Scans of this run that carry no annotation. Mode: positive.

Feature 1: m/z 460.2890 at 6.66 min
strong (>30%): 120.968 134.103 176.994 193.054 205.864 230.106 230.138 286.204 342.270 343.270 417.237 419.252 421.224
medium (5-30%): 95.079 97.025 174.077 205.137 221.129 271.720 287.203 308.947 324.058 373.131 401.157 401.236 401.297 416.148 435.219

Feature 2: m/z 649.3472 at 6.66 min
strong (>30%): 105.068 133.102 171.117 175.155 263.199 269.167 283.079 315.274 374.227 389.305 390.313 457.390
medium (5-30%): 121.104 155.012 165.130 175.097 189.163 207.997 245.191 261.033 262.092 317.061 331.271 391.306 428.837 513.262 539.923 572.552

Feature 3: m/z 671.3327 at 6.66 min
strong (>30%): 104.106 119.125 123.052 184.074 185.080 283.020 283.964 313.293 317.233 351.180 365.196 377.163 408.200 429.294 430.300 431.310 462.842 491.258 509.261 520.783 553.994 579.311 601.268 640.244 653.324 654.315 668.288 669.427

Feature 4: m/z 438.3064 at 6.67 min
strong (>30%): 266.284 267.288 284.298
medium (5-30%): 95.088 98.985 123.083 142.022 155.011 163.072 173.022 197.012 218.088 268.292 284.085 285.293 322.344 349.270 353.354 358.152 364.261
weak (<5%): 181.022 198.052 232.040 252.095 261.899 318.195 324.151 420.306

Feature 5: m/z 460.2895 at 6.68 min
strong (>30%): 140.146 145.978 163.021 164.078 174.078 175.107 176.997 185.066 209.997 214.229 216.112 221.135 231.155 259.133 308.174 328.191 337.213 339.288 342.266 347.194 390.258 398.320 409.351 411.912 418.251 419.255 420.252 423.245

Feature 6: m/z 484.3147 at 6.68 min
strong (>30%): 98.986 104.107 125.001 184.070 335.187 482.358
medium (5-30%): 107.083 135.006 150.063 185.075 186.080 196.976 227.058 302.810 309.903 330.890 334.914 358.872 382.224 387.227 388.040 421.211 423.227 425.210 425.370 429.345 453.512 482.253

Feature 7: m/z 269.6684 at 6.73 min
strong (>30%): 98.983 104.104 112.985 125.003 131.096 135.073 137.098 139.032 146.007 156.977 170.111 179.139 184.073 192.960 198.131 201.072 210.971 211.115 216.001 221.008 222.995 224.934 226.008 228.061 232.137 254.992 266.974
medium (5-30%): 102.927

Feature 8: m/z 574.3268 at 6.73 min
strong (>30%): 104.107 184.072 389.304 445.268 446.273 504.346
medium (5-30%): 109.099 117.064 135.112 137.095 152.121 155.011 177.163 186.080 217.161 239.182 239.241 313.343 315.270 316.263 333.185 343.152 349.214 390.311 391.297 402.308 492.284 502.757

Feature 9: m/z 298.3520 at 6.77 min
strong (>30%): 95.082 104.107 107.083 109.099 129.065 136.931 158.188 162.942 163.120 184.074 184.203 186.219 192.957 194.958 196.247 198.966 202.961 222.003 226.018 240.030 241.008 255.175 259.037 280.160
medium (5-30%): 112.994 125.002 226.054 253.104

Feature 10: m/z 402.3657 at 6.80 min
strong (>30%): 104.107 105.069 107.086 283.263 284.263
medium (5-30%): 80.005 114.090 121.064 123.116 129.077 134.129 155.840 158.044 167.079 175.165 189.125 192.958 200.105 214.168 237.109 268.218 276.200 278.826 285.289 311.228 327.215 334.859 400.339

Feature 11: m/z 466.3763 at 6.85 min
strong (>30%): 150.066 168.078
medium (5-30%): 151.079 179.136 196.216 218.127 219.142 248.163 253.129 262.041 266.048 280.167 295.109 317.318 339.207 343.299 349.273 355.261 371.215 377.317 380.879 384.340 387.217 391.281 416.005 417.094 448.349 463.279

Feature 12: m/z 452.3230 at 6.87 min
strong (>30%): 280.300
medium (5-30%): 88.045 98.098 98.986 123.085 128.083 153.062 155.010 157.087 163.148 167.105 185.139 203.021 208.922 209.962 280.351 281.307 282.286 292.176 298.310 362.303 378.176 378.261 389.240 390.187 406.175 430.211 449.269

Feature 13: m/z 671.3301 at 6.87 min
strong (>30%): 109.101 123.080 265.005 283.020 491.251 492.255
medium (5-30%): 117.066 165.086 184.072 195.103 204.988 257.001 257.301 284.029 307.158 332.943 343.178 380.242 406.689 411.286 430.304 444.290 446.192 456.696 489.190 547.245 573.166 595.348

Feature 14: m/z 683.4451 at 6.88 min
strong (>30%): 683.438
medium (5-30%): 104.107 123.080 135.054 173.025 249.073 279.152 283.106 297.174 304.197 315.131 323.156 327.334 365.116 412.033 419.166 422.252 483.264 498.276 504.343 506.480 507.218 508.229 518.564 525.232 556.784 637.125 640.267

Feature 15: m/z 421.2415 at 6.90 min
strong (>30%): 146.984 221.060 306.671 321.143 419.174 419.279
medium (5-30%): 136.930 150.024 174.900 179.139 200.094 207.123 214.932 224.883 247.033 247.080 249.152 250.097 289.217 293.137 299.095 319.314 322.155 332.195 389.260 406.300 418.262 419.221

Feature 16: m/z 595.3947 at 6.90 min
strong (>30%): 104.108 123.083 189.984 389.302 419.189 505.800 509.257 510.269 535.277 536.292
medium (5-30%): 133.098 147.976 184.066 207.997 211.135 255.122 341.311 356.192 361.216 365.261 391.317 430.302 438.945 471.203 488.084 507.816 526.307 593.194

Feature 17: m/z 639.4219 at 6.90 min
strong (>30%): 104.110 133.089 155.068 169.100 183.106 233.114 263.180 270.148 314.683 363.229 365.126 367.142 368.215 373.131 392.305 398.944 412.882 422.469 423.247 438.482 459.542 476.293 483.365 489.193 498.988 540.381 561.175 636.895

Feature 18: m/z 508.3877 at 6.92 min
strong (>30%): 130.124 210.089
medium (5-30%): 104.108 105.112 109.101 112.110 128.106 131.128 140.144 184.074 192.075 193.090 211.096 233.090 279.167 282.313 286.308 311.008 314.295 339.054 371.238 388.224 391.183 413.262 424.131 446.278 490.369 505.323

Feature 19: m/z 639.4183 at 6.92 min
strong (>30%): 639.409
medium (5-30%): 175.044 233.111 249.913 270.085 305.135 319.247 346.278 360.095 365.142 365.264 366.149 368.876 369.166 371.188 375.229 379.218 413.270 420.197 423.337 449.241 507.220 519.494 552.229 601.219 623.261 625.195 637.429

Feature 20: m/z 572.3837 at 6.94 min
strong (>30%): 104.109 130.125 151.081 155.008 165.053 184.074 209.122 215.027 271.224 294.178 303.122 306.241 389.308 445.267 471.859 511.274
medium (5-30%): 127.107 158.106 173.020 235.136 247.198 278.889 281.831 293.165 365.161 371.153 443.216 483.245

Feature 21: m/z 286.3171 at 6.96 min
strong (>30%): 136.930 284.330
medium (5-30%): 99.045 104.093 110.980 115.042 118.925 125.003 131.005 134.089 135.119 143.943 143.974 147.074 154.937 157.034 168.107 186.091 197.101 198.124 203.004 206.876 219.106 226.998 234.950 242.065 262.950 277.014

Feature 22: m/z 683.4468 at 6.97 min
strong (>30%): 104.120 188.083 271.323 302.862 325.054 332.111 347.245 363.209 372.162 391.260 393.251 395.187 401.667 413.273 415.242 415.364 417.842 418.896 421.989 451.200 453.325 457.270 465.512 479.961 507.317 509.332 535.606 551.316

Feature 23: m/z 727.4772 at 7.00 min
strong (>30%): 126.032 281.134 332.946 334.219 364.960 369.246 374.204 375.252 377.167 401.217 419.171 423.140 444.176 455.103 456.254 473.166 478.245 495.344 524.254 568.891 568.957 592.171 645.012 685.432 695.032 709.499 717.521 725.427

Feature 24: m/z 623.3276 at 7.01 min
strong (>30%): 203.053 219.213 235.197 256.870 270.320 280.164 283.022 331.215 341.303 361.277 367.169 367.283 382.294 387.142 391.226 413.254 443.249 444.264 449.735 461.263 469.813 479.735 519.022 568.065 592.394 620.367 620.417 621.433

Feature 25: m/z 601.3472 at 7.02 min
strong (>30%): 341.304 342.308
medium (5-30%): 84.086 107.081 109.030 123.114 130.125 155.009 163.056 187.173 205.110 208.945 239.206 250.114 261.036 263.118 267.257 273.721 285.272 334.249 335.071 375.248 377.151 410.249 429.317 482.280 484.157 577.114

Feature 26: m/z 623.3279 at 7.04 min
strong (>30%): 265.007 283.017 341.305 342.310 443.255 444.261 461.271 621.412 623.319
medium (5-30%): 207.091 251.150 253.151 271.321 272.323 284.017 300.342 316.733 328.129 339.048 351.221 355.227 365.205 402.229 426.273 447.386 497.214 517.906 521.350

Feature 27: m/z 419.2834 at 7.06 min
strong (>30%): 419.278
medium (5-30%): 97.023 140.139 149.023 151.113 164.986 176.157 194.120 204.126 207.071 223.128 263.173 271.884 285.110 291.227 292.189 293.136 303.198 309.142 309.193 344.857 351.210 352.173 352.894 358.864 359.248 390.305 417.291

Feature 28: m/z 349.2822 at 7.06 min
strong (>30%): 123.079 175.147 179.141 247.909 293.214
medium (5-30%): 105.072 109.061 119.068 119.086 124.091 129.069 139.088 147.121 149.135 160.011 167.141 170.929 180.155 198.972 213.039 235.130 235.163 242.927 252.088 268.119 322.322 332.263 347.141

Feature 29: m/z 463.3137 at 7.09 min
strong (>30%): 127.033 149.021 157.050 168.082 176.141 179.075 185.114 193.087 218.106 254.985 273.156 282.701 299.075 308.189 313.078 315.223 337.235 348.081 348.118 367.276 375.306 400.018 403.293 437.133 437.206 439.162 439.216 461.300

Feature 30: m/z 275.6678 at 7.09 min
strong (>30%): 149.024 273.169
medium (5-30%): 91.984 93.035 102.007 102.087 134.112 135.082 156.995 167.031 172.939 187.977 197.012 198.953 215.095 224.048 229.078 234.948 236.943 253.069 255.166 257.071
weak (<5%): 127.042 151.875

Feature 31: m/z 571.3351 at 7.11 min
strong (>30%): 184.071 291.235 293.172 294.172 301.140 302.148
medium (5-30%): 104.111 104.997 113.070 131.078 133.092 239.235 247.211 279.129 286.334 289.258 293.140 295.109 303.153 306.180 318.181 322.073 329.170 361.267 465.235 483.246 501.343 569.371

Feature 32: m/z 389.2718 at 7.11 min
strong (>30%): 121.064 131.053 134.099 142.080 143.071 149.028 154.949 166.073 191.005 207.037 210.185 223.064 224.065 227.052 228.082 247.149 251.164 265.108 281.056 290.912 300.081 307.121 323.171 325.188 328.895 345.213 387.224 387.239

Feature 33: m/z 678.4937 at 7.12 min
strong (>30%): 104.110 187.146 189.043 191.113 209.110 234.127 247.208 262.905 272.314 291.231 301.155 309.210 311.106 313.184 333.172 335.257 397.292 400.899 402.315 403.286 409.311 428.166 457.173 478.930 482.285 519.127 543.695 640.287

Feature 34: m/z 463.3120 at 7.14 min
strong (>30%): 463.305
medium (5-30%): 154.066 156.083 193.154 195.011 197.051 208.172 218.045 219.177 223.057 238.106 249.897 294.318 331.894 337.163 339.134 350.159 359.204 359.276 363.658 401.172 403.277 404.273 419.173 437.193 460.396 461.324 461.407

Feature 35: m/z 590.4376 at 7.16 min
strong (>30%): 91.886 121.066 133.085 134.089 165.089 171.002 177.136 220.981 247.205 261.008 261.041 291.236 293.173 301.146 307.144 311.258 312.283 321.217 401.225 402.214 425.041 432.286 464.817 466.398 573.414
medium (5-30%): 309.101 319.221 450.960

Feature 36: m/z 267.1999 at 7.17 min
strong (>30%): 98.984 107.083 128.036 131.087 143.092 147.119 156.086 161.822 166.103 180.099 185.123 189.002 189.024 191.112 201.083 223.012 224.012 224.128 230.106 232.910 262.170
medium (5-30%): 141.840 190.952 225.143

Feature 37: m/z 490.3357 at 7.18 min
strong (>30%): 445.265 447.283 448.288
medium (5-30%): 98.990 120.967 176.993 225.074 240.097 240.920 261.053 263.121 297.284 319.193 322.315 335.001 353.311 366.144 367.316 368.325 390.250 419.176 420.175 429.279 449.287 471.302 487.355 488.323 488.371

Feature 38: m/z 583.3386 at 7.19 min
strong (>30%): 155.011 341.304 490.342
medium (5-30%): 135.052 156.012 158.099 165.053 181.121 183.211 197.135 207.143 226.153 246.942 250.267 261.046 285.062 293.167 302.138 309.216 311.258 383.267 397.200 437.186 482.232 491.246 492.266 537.304 580.283

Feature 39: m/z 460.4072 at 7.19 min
strong (>30%): 105.050 127.034 127.049 136.918 142.070 145.063 149.135 185.112 186.105 190.145 204.080 208.072 224.128 232.127 235.188 237.145 247.215 280.974 291.214 292.240 297.088 302.963 348.140 408.071 416.428 420.266 432.170 436.700

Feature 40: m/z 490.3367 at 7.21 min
strong (>30%): 145.999 176.994 445.268 446.268 447.280 448.290
medium (5-30%): 120.965 132.119 144.103 164.009 195.004 199.095 247.108 263.121 322.341 353.306 361.273 365.304 366.301 367.318 420.178 429.274 431.057 437.190 448.358 487.366 488.376 488.407

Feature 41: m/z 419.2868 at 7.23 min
strong (>30%): 132.062 134.999 136.929 149.022 155.081 165.060 185.093 185.117 190.161 202.944 208.068 210.971 218.129 238.041 238.102 253.274 281.327 293.143 333.178 335.165 342.871 347.185 355.313 359.222 361.171 383.341 415.015 417.289

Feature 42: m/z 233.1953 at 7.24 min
strong (>30%): 109.061 117.072 118.074 119.086 123.082 135.084 135.113 136.995 146.060 159.114 160.088 160.119 160.853 161.126 173.105 175.119 175.147 175.829 179.146 189.163 192.918 201.127 203.171 217.159 218.161
medium (5-30%): 133.077 161.102 172.086

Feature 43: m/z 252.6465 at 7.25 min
strong (>30%): 136.931 154.943 172.952
medium (5-30%): 102.925 110.854 118.921 126.057 130.998 132.087 135.135 140.925 146.949 151.150 161.098 171.104 174.946 175.957 191.142 192.962 194.968 201.168 210.973 214.914 216.958 221.144 231.058 238.048 251.078

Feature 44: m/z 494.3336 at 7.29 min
strong (>30%): 98.983 103.069 131.096 143.072 171.117 185.939 209.020 239.114 268.887 269.981 277.151 293.181 312.234 319.236 321.166 346.064 352.928 353.304 367.104 383.147 384.036 390.243 419.325 436.488 458.289 461.218 479.217 491.265

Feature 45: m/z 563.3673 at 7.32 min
strong (>30%): 293.172
medium (5-30%): 107.086 125.002 177.110 293.129 294.174 295.109 505.269 520.255 543.318 561.403
weak (<5%): 104.108 151.108 218.153 233.981 235.134 291.156 291.210 294.306 295.184 309.133 349.164 361.244 457.326 475.221 503.292 504.333 545.445

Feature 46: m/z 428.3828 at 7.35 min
strong (>30%): 123.114 137.128 144.103 157.090 161.964 163.116 179.976 183.990 228.985 229.944 264.926 280.154 284.169 287.315 289.085 309.273 312.295 324.338 336.187 339.050 344.256 354.197 369.293 369.319 370.326 371.177 371.267 374.251

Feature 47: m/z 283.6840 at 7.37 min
strong (>30%): 97.069 98.976 104.109 109.103 111.083 114.088 118.915 121.099 133.102 133.976 136.930 158.039 174.077 179.126 185.912 194.964 197.104 199.936 201.174 214.127 222.998 229.153 230.130 234.078 235.078 244.002 268.208 268.299

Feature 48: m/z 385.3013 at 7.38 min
strong (>30%): 105.075 117.075 122.102 125.056 133.098 140.922 148.114 149.100 151.081 155.964 171.122 176.108 182.052 183.068 184.074 197.051 198.013 210.219 212.134 220.130 258.941 263.067 277.114 277.963 284.938 295.297 357.061 374.185

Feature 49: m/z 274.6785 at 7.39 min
strong (>30%): 104.110 112.995 127.901 131.002 136.937 145.106 153.094 157.020 158.039 162.945 163.027 163.950 172.123 174.150 184.072 189.136 192.955 201.095 209.150 210.969 212.923 215.080 224.063 236.114 236.980 244.020 258.042 273.173

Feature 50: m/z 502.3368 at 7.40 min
strong (>30%): 177.091 441.270 459.285 460.286
medium (5-30%): 104.108 137.062 176.994 203.138 239.157 263.083 265.136 309.349 331.231 337.128 363.240 379.156 381.337 396.923 401.249 437.303 437.990 445.285 446.281 453.292 458.774 461.314 461.357 497.788

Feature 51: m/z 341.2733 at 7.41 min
strong (>30%): 104.108 105.034 112.989 116.967 119.014 119.087 119.850 123.117 124.993 137.060 141.095 157.986 163.166 179.043 179.142 179.182 181.103 185.120 190.977 210.883 218.924 221.005 227.097 231.131 254.992 282.066 282.186 283.120

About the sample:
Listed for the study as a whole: Acropora, Porites
Mass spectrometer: maXis
Extract: 70% methanol
Method: maXis qTOF positive mode
Setting: Flint island
Transect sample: B
Material: coral or algae tissue disc
Dataset: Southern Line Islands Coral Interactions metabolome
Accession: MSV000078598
